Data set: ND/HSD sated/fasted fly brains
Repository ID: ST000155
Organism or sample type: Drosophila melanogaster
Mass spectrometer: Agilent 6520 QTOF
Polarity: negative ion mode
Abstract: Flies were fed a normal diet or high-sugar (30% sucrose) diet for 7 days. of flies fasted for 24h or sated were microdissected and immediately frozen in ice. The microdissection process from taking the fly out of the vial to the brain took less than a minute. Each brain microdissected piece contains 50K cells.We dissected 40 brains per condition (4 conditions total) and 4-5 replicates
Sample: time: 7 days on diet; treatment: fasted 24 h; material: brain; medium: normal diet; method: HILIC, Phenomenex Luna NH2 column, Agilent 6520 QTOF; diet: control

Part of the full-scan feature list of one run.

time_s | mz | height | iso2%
1170 | 657.967 | 2.5e3 | 21
1171 | 502.010 | 1.7e4 | 14
1171 | 579.987 | 7.7e3 | -
1171 | 517.030 | 3.8e3 | 12
1171 | 561.977 | 2.3e3 | -
1172 | 346.057 | 1.5e5 | 2
1172 | 361.075 | 3.4e4 | -
1172 | 424.034 | 1.6e4 | -
1172 | 368.038 | 5.9e3 | -
1172 | 693.118 | 4.2e3 | -
1172 | 439.050 | 3.8e3 | -
1172 | 406.022 | 3.7e3 | -
1172 | 384.012 | 2.9e3 | -
1173 | 291.083 | 7.6e3 | -
1173 | 360.074 | 4.1e3 | -
1173 | 134.047 | 2.2e3 | -
1174 | 291.086 | 8.1e3 | -
1174 | 466.014 | 2.5e3 | -
1175 | 444.032 | 7.5e3 | -
1175 | 112.937 | 2.7e3 | -
1176 | 112.939 | 2.4e3 | -
1180 | 187.001 | 3.9e3 | -
1181 | 165.019 | 2.7e5 | 1
1182 | 121.030 | 3.0e5 | 1
1182 | 284.979 | 2.5e3 | -
1183 | 77.041 | 2.0e4 | -
1187 | 216.928 | 4.2e3 | -
1187 | 334.876 | 2.1e3 | -
1189 | 174.947 | 3.2e4 | -
1189 | 78.960 | 2.3e3 | -
1190 | 176.940 | 4.9e3 | -
1190 | 194.945 | 3.8e3 | -
1190 | 232.916 | 3.1e3 | -
1190 | 175.947 | 2.1e3 | -
1192 | 198.920 | 1.9e3 | -
1195 | 254.914 | 3.3e3 | -
1196 | 314.885 | 4.8e3 | -
1196 | 296.871 | 2.8e3 | -
1196 | 434.817 | 2.4e3 | -
1197 | 234.914 | 1.4e4 | -
1197 | 252.924 | 7.4e3 | -
1197 | 294.882 | 4.8e3 | -
1197 | 390.867 | 4.5e3 | -
1197 | 236.904 | 3.7e3 | -
1197 | 374.848 | 3.4e3 | 27
1198 | 312.891 | 9.4e3 | -
1198 | 372.859 | 4.3e3 | -
1198 | 330.901 | 3.7e3 | -
1198 | 338.890 | 3.1e3 | -
1199 | 291.083 | 1.1e4 | -
1199 | 432.824 | 2.1e3 | -
1199 | 398.855 | 2.0e3 | 26
1210 | 386.033 | 9.4e3 | 12
1220 | 156.945 | 2.8e3 | -
1221 | 611.145 | 3.5e4 | 14
1221 | 305.069 | 3.7e3 | -
1221 | 633.125 | 3.3e3 | -
1221 | 649.099 | 2.1e3 | 24
1222 | 272.883 | 9.7e3 | -
1222 | 194.909 | 8.4e3 | -
1224 | 350.859 | 3.8e3 | -
1224 | 306.076 | 2.6e3 | -
1228 | 643.115 | 4.4e3 | 22
1229 | 210.915 | 2.4e3 | -
1235 | 370.020 | 2.4e3 | -
1235 | 440.029 | 2.3e3 | -
1236 | 362.051 | 2.0e4 | 4
1248 | 156.945 | 2.5e3 | -
1254 | 156.948 | 2.9e3 | -
1258 | 194.937 | 3.0e3 | -
1262 | 347.040 | 3.7e4 | -
1262 | 425.017 | 4.6e3 | 10
1262 | 580.971 | 3.6e3 | 23
1263 | 502.995 | 8.6e3 | 13
1263 | 369.022 | 2.7e3 | -
1268 | 270.882 | 1.9e3 | -
1269 | 293.891 | 1.9e3 | -
1272 | 338.898 | 2.6e3 | -
1276 | 352.857 | 2.6e3 | -
1280 | 275.019 | 2.9e3 | -
1281 | 275.016 | 2.4e3 | -
1282 | 286.912 | 3.4e3 | -
1282 | 208.935 | 2.4e3 | -
1288 | 288.910 | 2.1e3 | -
1289 | 210.919 | 3.0e3 | -
1289 | 473.846 | 2.3e3 | -
1292 | 210.916 | 3.1e3 | -
1298 | 301.013 | 1.8e4 | -
1298 | 191.020 | 1.4e4 | -
1298 | 134.036 | 3.5e3 | -
1298 | 179.029 | 2.5e3 | -
1299 | 197.040 | 1.1e5 | -
1299 | 378.991 | 3.9e4 | 11
1299 | 377.993 | 1.0e4 | -
1299 | 456.967 | 7.2e3 | 18
1299 | 372.970 | 5.1e3 | -
1299 | 300.016 | 4.7e3 | -
1299 | 196.036 | 3.0e3 | -
1299 | 417.097 | 2.5e3 | -
1299 | 455.969 | 2.1e3 | -
1299 | 199.043 | 2.0e3 | -
1299 | 508.948 | 1.9e3 | -
1300 | 116.026 | 1.7e4 | -
1300 | 534.943 | 2.2e3 | -
1301 | 294.993 | 3.1e3 | -
1308 | 270.882 | 2.0e3 | -
1330 | 323.933 | 7.1e3 | 12
1330 | 167.978 | 6.1e3 | -
1331 | 401.910 | 3.8e3 | -
1331 | 227.945 | 2.7e3 | -
1332 | 78.960 | 2.5e3 | -
1333 | 479.888 | 2.2e3 | -
1333 | 149.967 | 2.0e3 | -
1341 | 259.921 | 2.0e3 | -
1350 | 536.806 | 2.0e3 | -
1363 | 441.040 | 1.3e4 | -
1363 | 274.881 | 3.0e3 | -
1363 | 440.039 | 2.9e3 | -
1363 | 343.996 | 2.1e3 | -
1364 | 426.022 | 8.6e3 | 4
1376 | 517.037 | 2.4e3 | -
1377 | 343.072 | 2.1e3 | -
1378 | 259.921 | 1.9e3 | -
1388 | 345.008 | 3.5e3 | -
1389 | 338.988 | 3.0e3 | -
1403 | 462.066 | 2.2e3 | -
1404 | 233.924 | 3.6e3 | -
1405 | 230.531 | 2.9e3 | -
1420 | 194.939 | 3.4e3 | -
1424 | 441.872 | 1.9e3 | -
1432 | 457.832 | 2.2e3 | -
1437 | 380.906 | 2.1e3 | -
1460 | 132.936 | 2.9e3 | -
1463 | 155.947 | 6.8e3 | -
1463 | 312.901 | 4.6e3 | -
1463 | 233.925 | 4.4e3 | -
1463 | 260.919 | 2.0e3 | -
1464 | 136.937 | 1.5e4 | -
1464 | 270.881 | 3.3e3 | -
1464 | 259.921 | 2.5e3 | -
1465 | 208.935 | 3.6e3 | -
1465 | 192.904 | 2.7e3 | -
1466 | 116.963 | 3.4e3 | -
1466 | 214.914 | 2.3e3 | -
1467 | 172.958 | 8.8e4 | -
1467 | 154.948 | 6.1e4 | -
1467 | 194.939 | 3.8e3 | -
1467 | 318.888 | 2.7e3 | -
1468 | 173.958 | 9.5e3 | -
1468 | 156.946 | 5.0e3 | -
1468 | 210.919 | 4.1e3 | -
1468 | 257.925 | 3.8e3 | -
1469 | 137.936 | 1.9e3 | -
1473 | 214.914 | 2.0e3 | -
1477 | 579.816 | 2.8e3 | -
1494 | 233.923 | 3.5e3 | -
1505 | 441.872 | 2.0e3 | -
1509 | 233.925 | 4.1e3 | -
1515 | 412.823 | 3.8e3 | -
1515 | 166.024 | 2.0e3 | -
1518 | 210.918 | 3.9e3 | -
1524 | 638.783 | 2.4e3 | -
1536 | 210.919 | 3.3e3 | -
1560 | 656.793 | 2.7e3 | -
1568 | 533.812 | 2.1e3 | -
1568 | 311.906 | 2.0e3 | -
1572 | 214.916 | 2.2e3 | -
1584 | 210.920 | 4.0e3 | -
1589 | 594.776 | 2.2e3 | -
1607 | 166.023 | 2.2e3 | -
1607 | 122.032 | 2.0e3 | -
1611 | 234.921 | 4.8e3 | -
1616 | 194.940 | 3.2e3 | -
1617 | 214.914 | 2.3e3 | -
1619 | 232.925 | 2.6e4 | -
1620 | 476.840 | 6.2e3 | -
1620 | 293.891 | 4.7e3 | -
1621 | 336.899 | 4.0e4 | -
1621 | 335.902 | 1.0e4 | -
1621 | 310.902 | 9.3e3 | -
1621 | 456.832 | 7.5e3 | -
1621 | 414.874 | 7.2e3 | -
1622 | 258.921 | 1.3e4 | -
1622 | 233.925 | 4.6e3 | -
1622 | 413.876 | 2.0e3 | -
1623 | 535.809 | 3.4e3 | -
1623 | 499.843 | 1.9e3 | -
1624 | 396.865 | 2.7e4 | -
1624 | 225.011 | 8.4e3 | -
1624 | 398.863 | 6.2e3 | -
1624 | 274.881 | 4.4e3 | -
1624 | 519.849 | 2.9e3 | -
1624 | 457.832 | 2.9e3 | -
1625 | 337.898 | 1.1e4 | -
1625 | 578.816 | 6.4e3 | 41
1625 | 370.868 | 6.2e3 | -
1626 | 500.839 | 4.0e3 | -
1626 | 318.888 | 3.0e3 | -
1626 | 270.881 | 2.9e3 | -
1627 | 338.897 | 7.3e3 | -
